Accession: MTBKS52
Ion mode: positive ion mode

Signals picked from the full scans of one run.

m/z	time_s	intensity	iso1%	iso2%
156.980	251	5.1e0	-	-
155.009	252	2.8e1	-	-
110.019	252	9.1e0	-	-
115.968	253	1.0e1	-	-
102.096	253	2.7e1	-	-
159.973	253	5.6e0	-	-
201.014	254	2.1e1	-	-
158.009	255	1.3e1	-	-
237.197	256	3.5e1	-	-
449.110	256	2.5e1	-	-
621.627	256	7.1e0	-	-
1245.265	257	3.6e1	-	-
1189.365	257	2.6e1	-	-
530.062	257	1.4e1	-	-
653.110	257	1.3e1	-	-
596.417	257	2.9e1	-	-
594.172	257	2.0e1	-	-
694.104	257	1.4e1	-	-
143.962	257	5.1e0	-	-
112.964	258	8.6e0	-	-
100.511	259	1.4e1	-	-
169.988	259	1.1e1	-	-
102.012	259	7.1e0	-	-
115.972	260	1.8e1	-	-
111.990	260	1.1e1	-	-
128.956	260	3.6e1	-	-
102.096	260	3.1e1	-	-
114.974	261	1.2e1	-	-
112.018	261	1.2e1	-	-
155.007	262	2.9e1	-	-
110.024	262	1.4e1	-	-
742.210	262	6.1e0	-	-
179.078	262	3.2e1	-	-
197.088	262	1.9e1	-	-
105.039	263	2.1e1	-	-
593.179	263	6.1e0	-	-
520.354	264	1.9e1	-	-
143.117	264	4.4e0	-	-
819.219	264	3.8e1	-	-
820.198	264	1.6e1	-	-
340.059	265	2.5e1	-	-
559.070	265	2.2e1	-	-
677.105	265	1.6e1	-	-
142.968	265	1.2e1	-	-
801.196	265	2.7e1	56	-
657.191	265	2.5e1	-	-
786.230	265	1.9e1	-	-
373.265	265	1.2e1	-	-
681.118	266	4.2e1	-	-
628.028	266	3.2e1	-	-
663.146	266	2.6e1	-	-
1926.430	266	1.1e1	-	-
579.187	266	3.8e1	-	-
786.197	266	1.5e1	-	-
517.075	266	7.4e0	-	-
111.986	267	1.8e1	-	-
112.968	267	7.1e0	-	-
177.060	267	4.1e0	-	-
235.187	268	1.1e1	-	-
107.071	268	4.5e0	-	-
155.007	269	3.4e1	-	-
115.967	269	1.3e1	-	-
182.992	269	1.8e1	-	-
140.994	269	6.8e0	-	-
184.988	269	6.1e0	-	-
201.014	270	2.3e1	-	-
130.972	270	3.5e1	11	-
169.981	271	9.1e0	-	-
579.175	271	3.2e1	-	-
715.139	272	3.3e1	-	-
611.182	272	1.5e1	-	-
102.018	272	7.1e0	-	-
102.094	272	2.3e1	-	-
332.229	272	1.6e1	-	-
159.975	272	9.1e0	-	-
596.182	273	3.7e1	-	-
564.366	273	2.1e1	-	-
143.968	273	9.5e0	-	-
435.119	273	1.3e1	-	-
711.186	273	9.1e0	-	-
157.005	273	5.1e0	-	-
566.189	274	5.1e0	-	-
142.970	274	1.5e1	-	-
609.184	275	1.8e1	-	-
110.025	275	1.1e1	-	-
156.970	275	6.1e0	-	-
303.898	275	4.1e0	-	-
128.958	276	3.7e1	-	-
102.098	276	2.8e1	-	-
185.988	276	1.7e1	-	-
111.984	276	1.4e1	-	-
241.891	276	4.1e0	-	-
111.024	277	3.9e1	-	-
100.514	277	1.1e1	-	-
139.970	277	6.7e0	-	-
130.975	277	3.5e1	-	-
201.016	277	2.2e1	-	-
461.769	277	7.1e0	-	-
115.970	278	1.1e1	-	-
611.184	279	1.2e1	-	-
